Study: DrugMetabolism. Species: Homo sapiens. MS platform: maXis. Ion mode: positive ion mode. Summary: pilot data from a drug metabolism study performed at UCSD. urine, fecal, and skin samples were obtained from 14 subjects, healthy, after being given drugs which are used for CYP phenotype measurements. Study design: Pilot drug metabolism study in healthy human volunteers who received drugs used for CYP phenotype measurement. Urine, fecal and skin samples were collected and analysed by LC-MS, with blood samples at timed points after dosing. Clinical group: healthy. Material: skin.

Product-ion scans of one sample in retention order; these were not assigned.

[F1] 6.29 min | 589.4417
89.0557; 24 / 99.0764; 13 / 101.0937; 16 / 115.0725; 11 /
115.1085; 96 / 117.0876; 100 / 118.0910; 9 / 125.1274; 10 /
133.0812; 11 / 144.0732; 11 / 155.1782; 8 / 166.0883; 8 /
173.1508; 38 / 174.1568; 7 / 175.1304; 71 / 176.1311; 10 /
177.1082; 17 / 188.1035; 8 / 199.1261; 11 / 227.2002; 26 /
233.1730; 27 / 234.1758; 10 / 254.1350; 10 / 291.2176; 26 /
310.3091; 7 / 579.9037; 7 / 587.8777; 7 / 587.9297; 12

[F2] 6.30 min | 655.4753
117.0870; 1 / 133.0845; 1 / 175.1331; 1 / 177.1101; 1 /
337.1060; 3 / 338.1084; 3 / 411.3557; 1 / 577.4393; 1 /
595.4607; 1 / 652.2923; 1 / 652.4188; 1 / 652.5172; 1 /
652.8954; 1 / 653.4400; 1 / 653.5394; 2 / 655.4765; 100

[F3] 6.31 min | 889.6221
115.0698; 1 / 133.0814; 1 / 145.0973; 1 / 177.1148; 1 /
210.1132; 1 / 227.2012; 4 / 228.2068; 1 / 233.1745; 1 /
241.2131; 1 / 255.2326; 2 / 271.1506; 1 / 283.2631; 3 /
284.2801; 1 / 286.2481; 1 / 411.3593; 1 / 491.2688; 1 /
532.8610; 1 / 661.4069; 1 / 885.0512; 1 / 885.6332; 3 /
886.4961; 1 / 886.6003; 2 / 886.6757; 3 / 887.0861; 1 /
887.5654; 4 / 887.6732; 2 / 888.0660; 1 / 889.6212; 100

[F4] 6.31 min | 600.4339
81.0278; 53 / 89.0562; 9 / 115.1077; 69 / 117.0880; 41 /
173.1514; 65 / 175.1351; 21 / 185.1314; 46 / 186.1395; 9 /
191.1701; 10 / 214.1534; 96 / 215.1557; 11 / 231.1965; 18 /
232.1958; 16 / 233.1714; 13 / 243.1744; 34 / 272.1952; 26 /
289.2385; 13 / 371.2283; 9 / 409.3469; 10 / 413.3719; 16 /
414.3750; 10 / 429.2964; 14 / 445.3128; 10 / 485.3416; 10 /
561.3974; 14 / 597.7167; 10 / 598.3975; 100 / 598.8972; 55

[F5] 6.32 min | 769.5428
99.0767; 2 / 101.0904; 1 / 115.0705; 2 / 117.0895; 2 /
137.1041; 3 / 166.1257; 2 / 171.1369; 3 / 175.1318; 2 /
177.1185; 1 / 186.1217; 1 / 215.1593; 1 / 227.1986; 1 /
233.1801; 2 / 244.1615; 1 / 279.1927; 1 / 429.2896; 2 /
563.3812; 1 / 679.4590; 2 / 691.5131; 1 / 765.4518; 2 /
765.5486; 1 / 766.4506; 4 / 766.5771; 1 / 767.4550; 1 /
767.5339; 2 / 767.5721; 2 / 767.6569; 1 / 769.5430; 100

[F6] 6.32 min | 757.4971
101.0911; 2 / 108.0799; 5 / 117.0881; 9 / 127.1160; 2 /
133.0797; 3 / 167.1036; 3 / 171.1366; 12 / 172.1328; 3 /
175.1307; 5 / 177.1086; 4 / 199.1649; 5 / 204.1543; 3 /
206.1362; 3 / 233.1717; 8 / 283.2671; 4 / 320.2313; 2 /
325.2093; 2 / 333.1888; 3 / 377.2143; 2 / 411.3560; 2 /
465.2845; 2 / 753.4865; 4 / 753.9825; 5 / 754.4786; 5 /
755.0186; 17 / 755.5219; 24 / 755.6424; 2 / 757.5002; 100

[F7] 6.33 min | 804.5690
81.0262; 10 / 99.0755; 11 / 101.0923; 16 / 115.0710; 12 /
117.0871; 41 / 157.1190; 18 / 175.1318; 26 / 186.1227; 33 /
214.1346; 11 / 215.1442; 30 / 233.1743; 21 / 243.1561; 11 /
244.1646; 27 / 272.1801; 11 / 273.1853; 32 / 302.2062; 30 /
302.7097; 12 / 331.2268; 13 / 389.2543; 19 / 447.2962; 16 /
505.3347; 16 / 563.3751; 15 / 621.4149; 17 / 679.4593; 16 /
737.5040; 16 / 801.0404; 12 / 801.5667; 100 / 802.5752; 42

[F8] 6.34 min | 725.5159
99.0765; 3 / 101.0924; 3 / 108.0821; 7 / 115.0724; 4 /
117.0863; 15 / 133.0827; 3 / 137.1023; 7 / 157.1219; 3 /
171.1374; 11 / 175.1325; 15 / 233.1726; 4 / 291.2164; 3 /
439.2087; 3 / 495.2620; 6 / 496.2723; 3 / 541.4035; 2 /
551.3304; 12 / 552.3300; 6 / 607.3923; 15 / 608.3984; 6 /
663.4553; 41 / 664.4545; 23 / 665.4591; 5 / 666.4610; 4 /
685.4390; 11 / 686.4465; 4 / 723.5594; 3 / 725.5194; 100

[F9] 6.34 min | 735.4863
99.0758; 5 / 108.0792; 3 / 117.0893; 4 / 133.0840; 7 /
171.1367; 19 / 172.1424; 4 / 175.1301; 3 / 227.2008; 3 /
233.1714; 4 / 305.8716; 2 / 363.9036; 2 / 409.2659; 3 /
409.7712; 3 / 447.2834; 2 / 467.3123; 5 / 496.3331; 4 /
554.8752; 3 / 650.9363; 2 / 670.4506; 2 / 731.4940; 4 /
731.5716; 3 / 731.9924; 3 / 732.4897; 2 / 732.5716; 2 /
733.0084; 14 / 733.5109; 20 / 733.9584; 4 / 735.4839; 100

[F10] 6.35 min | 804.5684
99.0765; 17 / 101.0922; 20 / 115.0723; 21 / 117.0874; 42 /
157.1031; 15 / 157.1195; 20 / 175.1313; 32 / 186.1227; 57 /
214.1376; 13 / 215.1440; 35 / 233.1739; 33 / 243.1577; 15 /
244.1653; 49 / 273.1868; 49 / 302.2078; 30 / 331.2280; 18 /
360.2503; 17 / 389.2546; 24 / 447.2986; 33 / 505.3357; 32 /
563.3802; 25 / 621.4222; 19 / 679.4625; 24 / 737.5082; 18 /
800.5388; 12 / 801.0337; 22 / 801.5707; 100 / 802.5738; 50

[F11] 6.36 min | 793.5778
87.0396; 32 / 99.0754; 34 / 101.0915; 20 / 108.0824; 61 /
115.0717; 46 / 117.0872; 100 / 137.1044; 74 / 157.1207; 34 /
159.1335; 9 / 166.1255; 52 / 175.1311; 100 / 195.1480; 20 /
204.1518; 46 / 215.1622; 9 / 224.1694; 12 / 227.1976; 9 /
233.1738; 91 / 234.1787; 10 / 262.1953; 39 / 291.2178; 54 /
291.7204; 11 / 309.2262; 13 / 320.2353; 16 / 349.2604; 20 /
367.2677; 23 / 407.2971; 9 / 425.3087; 22 / 483.3549; 16

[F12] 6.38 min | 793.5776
87.0383; 14 / 99.0753; 22 / 101.0912; 24 / 108.0817; 63 /
115.0725; 35 / 117.0878; 86 / 137.1035; 39 / 157.1196; 48 /
166.1257; 48 / 175.1302; 100 / 195.1449; 15 / 204.1527; 51 /
215.1659; 9 / 227.2003; 11 / 231.1592; 10 / 233.1740; 92 /
234.1789; 9 / 251.1818; 9 / 262.1947; 47 / 291.2177; 38 /
291.7178; 11 / 309.2247; 11 / 320.2402; 13 / 349.2580; 23 /
367.2667; 13 / 425.3090; 15 / 483.3523; 13 / 541.3881; 10

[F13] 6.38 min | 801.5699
99.0754; 12 / 101.0918; 6 / 115.0708; 6 / 117.0860; 13 /
157.1006; 8 / 157.1174; 8 / 175.1304; 20 / 185.1148; 6 /
186.1218; 24 / 215.1430; 16 / 233.1762; 10 / 244.1654; 24 /
273.1863; 20 / 302.2076; 14 / 331.2266; 8 / 371.2429; 6 /
389.2528; 12 / 447.2946; 20 / 503.3138; 6 / 505.3323; 13 /
506.3380; 5 / 561.3580; 6 / 563.3757; 15 / 621.4116; 15 /
679.4568; 18 / 737.5061; 16 / 795.5425; 11 / 801.5675; 100

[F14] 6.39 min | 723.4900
117.0866; 5 / 175.1290; 3 / 233.1712; 4 / 439.2057; 6 /
495.2665; 26 / 496.2690; 4 / 551.3284; 28 / 552.3298; 10 /
553.3315; 2 / 607.3932; 43 / 608.3953; 15 / 609.3989; 4 /
663.4525; 100 / 664.4596; 46 / 665.4611; 15 / 666.4689; 2 /
685.4364; 14 / 686.4446; 4 / 721.4202; 5

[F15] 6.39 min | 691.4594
99.0744; 4 / 116.0688; 3 / 117.0853; 5 / 151.1143; 4 /
157.1177; 4 / 171.1372; 19 / 172.1390; 3 / 175.1279; 6 /
186.1221; 6 / 227.1995; 6 / 233.1771; 3 / 241.2101; 3 /
273.7137; 3 / 356.9303; 4 / 389.2522; 4 / 390.2737; 3 /
505.3510; 4 / 587.5121; 3 / 621.4152; 6 / 687.1319; 5 /
687.4664; 11 / 687.5408; 4 / 687.8066; 15 / 687.9525; 4 /
688.4520; 5 / 688.9847; 24 / 689.4859; 17 / 691.4626; 100

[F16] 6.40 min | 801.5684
99.0760; 10 / 101.0909; 12 / 115.0706; 17 / 117.0860; 33 /
157.1013; 13 / 157.1186; 14 / 175.1310; 45 / 186.1233; 30 /
206.1400; 10 / 215.1436; 40 / 227.1984; 11 / 233.1736; 25 /
244.1644; 38 / 273.1860; 36 / 291.2188; 13 / 302.2072; 22 /
313.2001; 9 / 331.2231; 18 / 389.2515; 26 / 447.2959; 35 /
505.3357; 28 / 563.3798; 31 / 564.3793; 9 / 621.4232; 20 /
679.4612; 24 / 737.5004; 17 / 795.5453; 15 / 801.5668; 100

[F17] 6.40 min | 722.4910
108.0807; 3 / 117.0861; 5 / 175.1328; 3 / 233.1730; 2 /
383.1395; 4 / 439.2044; 8 / 440.2078; 2 / 495.2668; 17 /
496.2682; 7 / 551.3288; 22 / 552.3302; 7 / 607.3918; 32 /
608.3951; 17 / 609.3954; 3 / 663.4547; 100 / 664.4545; 53 /
665.4628; 8 / 685.4364; 8 / 686.4415; 3

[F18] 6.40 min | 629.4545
81.0260; 36 / 115.1087; 26 / 117.0844; 26 / 173.1517; 100 /
174.1556; 29 / 175.1311; 20 / 185.1348; 68 / 214.1550; 71 /
231.1904; 14 / 233.1726; 33 / 243.1697; 29 / 255.2266; 13 /
272.1953; 18 / 301.2164; 11 / 325.2828; 13 / 349.2705; 17 /
369.2649; 10 / 371.2397; 15 / 387.2750; 19 / 409.3661; 12 /
429.2822; 17 / 445.3206; 12 / 485.3460; 19 / 496.2626; 13 /
545.3684; 13 / 561.3968; 21 / 626.4727; 18 / 627.4805; 34

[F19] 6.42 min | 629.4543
81.0263; 30 / 89.0564; 8 / 101.0883; 10 / 115.1089; 38 /
116.1118; 10 / 117.0862; 32 / 157.1196; 6 / 166.1241; 6 /
171.1307; 15 / 173.1523; 100 / 174.1562; 14 / 175.1308; 17 /
185.1346; 66 / 214.1523; 64 / 228.2062; 7 / 231.1935; 29 /
243.1766; 26 / 272.1971; 19 / 291.2401; 7 / 301.2217; 10 /
369.2581; 7 / 371.2348; 7 / 429.2802; 6 / 485.3464; 8 /
487.3377; 6 / 608.5673; 13 / 627.4570; 7 / 627.4896; 11

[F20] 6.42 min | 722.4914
117.0866; 5 / 175.1322; 4 / 233.1745; 3 / 327.0803; 3 /
383.1401; 5 / 384.1461; 2 / 439.2057; 10 / 440.2025; 2 /
495.2662; 26 / 496.2709; 5 / 551.3281; 30 / 552.3339; 9 /
553.3419; 2 / 607.3926; 47 / 608.3937; 21 / 609.4001; 3 /
663.4549; 100 / 664.4585; 46 / 665.4587; 11 / 685.4323; 11 /
686.4387; 2 / 719.4880; 3 / 719.5518; 2

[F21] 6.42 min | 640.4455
81.0270; 1 / 95.0768; 1 / 99.0710; 2 / 115.1092; 3 /
116.1278; 1 / 133.0827; 4 / 171.1385; 3 / 173.1503; 3 /
190.1205; 1 / 214.1553; 2 / 231.1959; 1 / 243.1780; 2 /
255.2277; 2 / 301.7161; 2 / 309.2018; 2 / 321.2061; 1 /
380.2895; 2 / 411.3605; 4 / 629.4522; 2 / 637.4713; 4 /
637.5396; 2 / 637.9614; 3 / 638.4797; 5 / 638.6043; 1 /
640.4460; 100

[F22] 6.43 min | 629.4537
81.0266; 46 / 99.0771; 8 / 115.1078; 100 / 117.0863; 58 /
171.1361; 18 / 173.1510; 94 / 174.1559; 11 / 175.1335; 17 /
185.1337; 74 / 214.1531; 92 / 231.1949; 36 / 232.1979; 9 /
243.1755; 42 / 251.1867; 12 / 272.1968; 46 / 272.7028; 12 /
289.2419; 15 / 301.2162; 12 / 371.2436; 10 / 407.2977; 10 /
429.2816; 9 / 430.2856; 9 / 445.3094; 11 / 487.3216; 9 /
602.4379; 9 / 625.9155; 12 / 626.4366; 19 / 627.4871; 14

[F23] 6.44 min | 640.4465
89.0561; 1 / 115.1076; 2 / 117.0875; 3 / 131.0827; 1 /
133.0817; 2 / 143.1195; 2 / 171.1369; 4 / 173.1532; 2 /
214.1545; 1 / 221.1419; 2 / 243.1747; 2 / 275.1988; 2 /
377.2134; 2 / 411.3573; 1 / 485.3068; 1 / 620.5336; 1 /
629.9702; 2 / 636.4213; 2 / 637.4463; 3 / 637.4813; 2 /
637.5419; 3 / 637.9477; 1 / 638.3372; 2 / 638.4725; 3 /
638.5364; 2 / 638.6127; 1 / 640.4435; 100

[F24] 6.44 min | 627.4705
81.0253; 42 / 89.0566; 9 / 115.1074; 76 / 117.0857; 23 /
133.0806; 20 / 171.1335; 34 / 173.1516; 98 / 175.1448; 9 /
176.1320; 9 / 185.1327; 64 / 214.1551; 61 / 231.1491; 10 /
231.1937; 27 / 233.1753; 18 / 243.1753; 31 / 272.1965; 37 /
289.2402; 23 / 293.1936; 9 / 301.2190; 11 / 369.2605; 19 /
427.3080; 9 / 606.5590; 9 / 624.0343; 93 / 625.0436; 16 /
625.4190; 100 / 625.5004; 9 / 625.9198; 81 / 627.4714; 15

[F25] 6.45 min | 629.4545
81.0247; 30 / 101.0916; 19 / 115.1082; 67 / 117.0866; 40 /
171.1349; 11 / 173.1521; 100 / 174.1564; 12 / 175.1298; 12 /
185.1332; 55 / 214.1564; 95 / 215.1529; 12 / 231.1943; 33 /
233.1774; 16 / 243.1777; 37 / 272.1969; 20 / 272.7030; 13 /
311.2200; 9 / 347.2794; 10 / 371.2388; 11 / 429.2812; 11 /
485.3394; 8 / 487.3228; 10 / 543.3820; 8 / 601.4317; 11 /
625.9186; 33 / 626.4258; 16 / 627.4815; 19 / 627.5405; 8

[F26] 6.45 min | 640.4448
89.0531; 3 / 108.0878; 2 / 115.1086; 4 / 117.0857; 2 /
133.0814; 1 / 152.9964; 1 / 153.0834; 2 / 171.1399; 2 /
173.1506; 3 / 212.1397; 1 / 214.1556; 3 / 225.2614; 1 /
292.2194; 2 / 298.1655; 1 / 301.2174; 2 / 313.0551; 1 /
322.2413; 1 / 323.2663; 3 / 337.1174; 2 / 459.3618; 1 /
589.9885; 2 / 620.5715; 1 / 637.4323; 1 / 637.5300; 2 /
637.9569; 5 / 638.4520; 3 / 638.9196; 3 / 640.4457; 100

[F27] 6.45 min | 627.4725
81.0248; 18 / 115.1080; 31 / 117.0875; 19 / 133.0823; 5 /
171.1383; 13 / 173.1513; 39 / 174.1570; 7 / 175.1285; 5 /
177.1079; 5 / 185.1328; 18 / 189.1538; 3 / 214.1524; 21 /
231.1975; 8 / 233.1758; 12 / 243.1752; 14 / 272.1870; 7 /
301.2176; 4 / 347.2783; 4 / 371.2407; 5 / 411.3663; 4 /
429.3281; 4 / 445.3168; 4 / 486.3522; 4 / 624.0306; 38 /
625.0411; 8 / 625.4197; 100 / 625.9218; 72 / 627.4801; 7

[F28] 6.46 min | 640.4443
87.0418; 1 / 109.0601; 1 / 135.1197; 2 / 177.1093; 3 /
214.1562; 3 / 227.1923; 2 / 281.2510; 2 / 297.1176; 1 /
311.2953; 2 / 313.2849; 2 / 323.2495; 1 / 325.2006; 3 /
474.2969; 1 / 485.3755; 1 / 494.7910; 1 / 557.8648; 1 /
566.3428; 2 / 569.0848; 2 / 603.9489; 1 / 618.4610; 1 /
625.5710; 2 / 629.9600; 2 / 637.4670; 2 / 637.5469; 2 /
637.9593; 3 / 638.4111; 2 / 638.4951; 3 / 640.4435; 100

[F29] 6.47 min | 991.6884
115.0813; 1 / 117.0869; 1 / 173.1185; 1 / 175.1342; 1 /
177.1049; 1 / 199.1652; 1 / 204.1555; 1 / 215.1413; 1 /
227.1973; 3 / 228.2036; 2 / 230.2010; 1 / 233.1758; 1 /
255.2322; 2 / 291.2278; 1 / 505.3590; 1 / 657.4786; 1 /
924.5046; 1 / 959.6486; 1 / 987.6589; 1 / 987.7341; 5 /
988.7134; 1 / 988.7532; 1 / 989.0925; 1 / 989.1633; 1 /
989.6425; 1 / 989.7117; 1 / 990.0397; 1 / 991.6906; 100

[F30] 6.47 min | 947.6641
89.0550; 1 / 133.0806; 2 / 171.1261; 1 / 189.1115; 1 /
195.1419; 1 / 199.1675; 1 / 200.1733; 1 / 213.1303; 1 /
215.1382; 1 / 227.1371; 1 / 227.2012; 2 / 228.2068; 1 /
255.2323; 1 / 263.9624; 1 / 307.2631; 1 / 309.2793; 1 /
399.1933; 1 / 631.4575; 1 / 898.4391; 1 / 922.6355; 1 /
926.6652; 1 / 928.8843; 1 / 943.7072; 4 / 944.6044; 1 /
944.7061; 3 / 945.1359; 1 / 945.7096; 4 / 947.6627; 100

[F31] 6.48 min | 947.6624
177.1117; 1 / 199.1671; 1 / 227.1942; 1 / 228.2028; 1 /
255.2306; 2 / 337.1088; 1 / 463.2463; 1 / 943.7171; 4 /
944.5892; 1 / 944.7004; 1 / 945.0954; 1 / 945.1440; 1 /
945.6089; 1 / 945.6584; 1 / 945.7199; 3 / 945.7961; 1 /
946.1053; 1 / 947.6630; 100

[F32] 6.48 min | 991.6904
84.0368; 1 / 87.0363; 1 / 90.0504; 1 / 108.0826; 1 /
157.1162; 1 / 175.1342; 2 / 177.1108; 1 / 178.1150; 1 /
207.1447; 1 / 215.1682; 1 / 225.1478; 1 / 227.2031; 3 /
233.1748; 1 / 255.2297; 1 / 257.2349; 1 / 282.2219; 1 /
283.2638; 1 / 516.3211; 1 / 552.8988; 1 / 981.0441; 1 /
987.7091; 2 / 988.6478; 1 / 988.7287; 1 / 989.1898; 1 /
989.6177; 1 / 989.6682; 2 / 989.7390; 3 / 991.6892; 100

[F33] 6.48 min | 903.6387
89.0572; 1 / 99.1115; 1 / 101.0685; 1 / 191.1246; 1 /
206.1367; 1 / 227.1986; 2 / 255.2295; 4 / 256.2373; 1 /
279.2311; 1 / 309.2772; 1 / 351.2105; 1 / 352.2241; 1 /
354.3175; 1 / 447.8139; 1 / 505.3936; 1 / 585.3804; 1 /
658.4396; 1 / 816.8617; 1 / 882.4968; 1 / 899.5856; 1 /
899.6723; 6 / 900.5256; 1 / 900.5781; 2 / 900.6855; 5 /
901.0605; 2 / 901.5889; 2 / 901.6945; 10 / 903.6370; 100

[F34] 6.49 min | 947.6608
133.0837; 1 / 177.1096; 1 / 199.1690; 1 / 227.1994; 2 /
228.2032; 1 / 255.2329; 1 / 256.2346; 1 / 943.7081; 2 /
944.7144; 1 / 945.6127; 1 / 945.7247; 2 / 946.0693; 1 /
947.6638; 100

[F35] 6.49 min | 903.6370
177.1100; 1 / 199.1686; 1 / 227.2017; 2 / 228.2054; 1 /
255.2292; 2 / 309.2755; 2 / 675.4319; 1 / 899.6878; 4 /
900.5756; 1 / 900.6832; 2 / 901.0919; 1 / 901.5953; 2 /
901.6993; 5 / 903.6376; 100

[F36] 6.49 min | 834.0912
99.0765; 52 / 101.0916; 29 / 117.0866; 59 / 157.1012; 30 /
175.1313; 83 / 185.1152; 32 / 186.1237; 81 / 214.1377; 34 /
215.1455; 53 / 227.1991; 50 / 233.1738; 56 / 244.1651; 74 /
255.2330; 39 / 273.1869; 57 / 302.2095; 31 / 331.2268; 30 /
389.2541; 35 / 445.2757; 45 / 447.2940; 100 / 505.3343; 75 /
563.3731; 54 / 621.4297; 41 / 679.4550; 52 / 680.4623; 39 /
737.4951; 54 / 830.0610; 41 / 830.5693; 34 / 831.6097; 47

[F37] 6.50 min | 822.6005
99.0759; 21 / 101.0911; 17 / 108.0814; 25 / 115.0704; 32 /
117.0875; 54 / 137.1032; 29 / 157.1207; 22 / 159.1337; 13 /
166.1256; 41 / 175.1304; 100 / 176.1334; 10 / 195.1447; 16 /
204.1536; 38 / 215.1629; 15 / 227.1998; 22 / 233.1754; 84 /
234.1768; 14 / 255.2289; 10 / 262.1935; 44 / 283.2602; 14 /
291.2162; 47 / 291.7215; 11 / 309.2247; 10 / 320.2363; 12 /
349.2597; 12 / 367.2684; 15 / 367.3552; 15 / 425.3078; 12

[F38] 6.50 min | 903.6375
89.0552; 1 / 199.1709; 1 / 227.2010; 2 / 228.2064; 1 /
255.2318; 1 / 256.2350; 1 / 899.6229; 1 / 899.6766; 2 /
900.6864; 1 / 901.6235; 1 / 901.6931; 4 / 903.6370; 100

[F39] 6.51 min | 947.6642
200.1691; 1 / 227.2015; 3 / 228.2042; 1 / 255.2288; 2 /
256.2413; 1 / 719.4534; 1 / 943.7102; 4 / 944.6306; 1 /
944.7169; 1 / 945.6052; 1 / 945.6516; 1 / 945.7230; 2 /
946.1252; 1 / 947.6630; 100

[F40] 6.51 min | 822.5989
87.0379; 15 / 99.0761; 45 / 101.0918; 27 / 108.0818; 69 /
115.0722; 42 / 117.0876; 81 / 137.1040; 57 / 157.1199; 29 /
159.1336; 15 / 166.1251; 36 / 175.1310; 100 / 176.1310; 14 /
195.1466; 25 / 204.1527; 56 / 215.1624; 16 / 233.1741; 100 /
258.1655; 12 / 262.1956; 31 / 291.2158; 59 / 291.7188; 22 /
292.2178; 13 / 309.2271; 15 / 320.2396; 20 / 349.2580; 32 /
367.2636; 16 / 425.3024; 14 / 483.3521; 17 / 541.3990; 11

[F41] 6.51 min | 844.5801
81.0269; 1 / 115.0725; 1 / 157.1268; 1 / 177.1104; 2 /
186.1216; 1 / 206.1353; 1 / 215.1418; 1 / 244.1639; 1 /
255.2297; 2 / 264.1807; 1 / 309.2799; 2 / 367.3563; 3 /
447.2879; 2 / 505.3384; 3 / 621.4180; 2 / 622.4163; 1 /
679.4577; 4 / 735.5110; 1 / 840.5063; 1 / 840.5474; 1 /
841.0430; 1 / 841.5645; 3 / 841.6050; 3 / 841.9407; 2 /
842.0991; 5 / 842.2625; 2 / 842.6027; 5 / 844.5798; 100

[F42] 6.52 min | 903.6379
177.1119; 1 / 199.1683; 1 / 227.2007; 1 / 228.2060; 1 /
255.2303; 1 / 309.2836; 1 / 899.6831; 2 / 900.6945; 1 /
901.6900; 3 / 903.6357; 100

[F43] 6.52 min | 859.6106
99.0753; 1 / 117.0872; 1 / 175.1337; 1 / 186.1197; 1 /
221.1393; 1 / 227.2017; 2 / 228.2046; 1 / 244.1656; 1 /
255.2290; 1 / 273.1888; 1 / 309.2771; 1 / 360.2554; 1 /
447.3069; 1 / 505.3465; 1 / 561.3840; 1 / 621.4199; 1 /
855.6506; 3 / 856.5442; 1 / 856.6508; 2 / 857.0604; 1 /
857.5304; 1 / 857.6655; 4 / 859.6107; 100

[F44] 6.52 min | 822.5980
87.0391; 16 / 99.0754; 21 / 101.0909; 24 / 108.0826; 43 /
115.0721; 34 / 117.0873; 86 / 137.1045; 50 / 157.1182; 27 /
159.1342; 12 / 166.1261; 37 / 173.1168; 10 / 175.1316; 100 /
176.1353; 14 / 195.1475; 12 / 204.1520; 44 / 233.1734; 94 /
234.1772; 13 / 262.1962; 33 / 291.2162; 39 / 291.7176; 11 /
292.2218; 12 / 320.2380; 17 / 349.2604; 20 / 367.2679; 15 /
407.3018; 13 / 425.3116; 17 / 599.4330; 11 / 819.5323; 10

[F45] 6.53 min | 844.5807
101.0917; 1 / 115.0711; 1 / 133.0845; 1 / 186.1207; 2 /
215.1478; 1 / 227.2072; 1 / 235.1667; 1 / 244.1690; 1 /
273.1875; 2 / 302.2050; 1 / 367.3613; 1 / 389.2430; 1 /
445.2725; 1 / 447.2891; 1 / 505.3252; 1 / 563.3675; 1 /
621.4085; 1 / 679.4539; 2 / 737.4947; 1 / 795.5302; 1 /
840.5246; 1 / 841.0147; 1 / 841.5684; 2 / 841.8149; 1 /
841.9148; 2 / 842.1017; 4 / 842.6084; 6 / 844.5789; 100

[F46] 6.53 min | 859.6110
117.0842; 1 / 175.1291; 1 / 186.1196; 1 / 199.1705; 1 /
227.2008; 1 / 228.2014; 1 / 233.1715; 1 / 244.1700; 1 /
255.2302; 1 / 389.2717; 1 / 621.4244; 1 / 855.6534; 2 /
856.5436; 1 / 856.6556; 1 / 857.6658; 2 / 859.6108; 100

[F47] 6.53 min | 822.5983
87.0390; 16 / 99.0760; 22 / 101.0911; 30 / 108.0813; 59 /
115.0719; 39 / 117.0869; 73 / 137.1043; 29 / 157.1207; 31 /
159.1336; 13 / 166.1263; 42 / 175.1309; 82 / 176.1342; 13 /
195.1481; 30 / 204.1534; 32 / 215.1608; 10 / 233.1746; 100 /
234.1780; 9 / 262.1967; 40 / 291.2151; 43 / 291.7176; 11 /
309.2239; 10 / 320.2389; 10 / 349.2584; 16 / 367.2684; 15 /
407.3014; 11 / 483.3509; 13 / 541.4005; 11 / 599.4389; 13

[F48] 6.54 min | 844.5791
99.0740; 1 / 116.0751; 1 / 175.1315; 2 / 186.1216; 2 /
214.1375; 1 / 233.1762; 1 / 244.1651; 1 / 273.1852; 1 /
302.7099; 1 / 307.2607; 1 / 309.2718; 1 / 389.2681; 1 /
447.2941; 2 / 505.3306; 1 / 563.3753; 2 / 621.4194; 2 /
622.4313; 1 / 678.4432; 1 / 679.4623; 2 / 737.5038; 2 /
795.5448; 1 / 840.5518; 1 / 841.5905; 2 / 841.6719; 1 /
842.0969; 5 / 842.5326; 1 / 842.6035; 6 / 844.5787; 100

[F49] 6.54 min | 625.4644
540.0063; 5 / 622.0283; 100 / 623.0311; 27 / 625.4639; 18

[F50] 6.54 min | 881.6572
89.0530; 7 / 133.0818; 9 / 171.1377; 7 / 175.1284; 4 /
177.1108; 8 / 195.1198; 4 / 199.1671; 19 / 215.1624; 3 /
227.1997; 92 / 228.2043; 24 / 233.1671; 4 / 255.2314; 100 /
256.2345; 14 / 265.1659; 3 / 281.2552; 4 / 283.2602; 20 /
284.2677; 4 / 309.2824; 8 / 310.2799; 4 / 327.2502; 4 /
578.4340; 4 / 694.4187; 4 / 861.5404; 4 / 878.5718; 5 /
878.6459; 5 / 878.7231; 4 / 879.6855; 4 / 881.6490; 30

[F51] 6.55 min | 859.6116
99.0766; 1 / 117.0854; 1 / 199.1672; 1 / 227.1953; 1 /
228.2013; 1 / 255.2301; 1 / 273.1864; 1 / 855.6509; 2 /
856.6558; 1 / 857.6667; 2 / 859.6107; 100
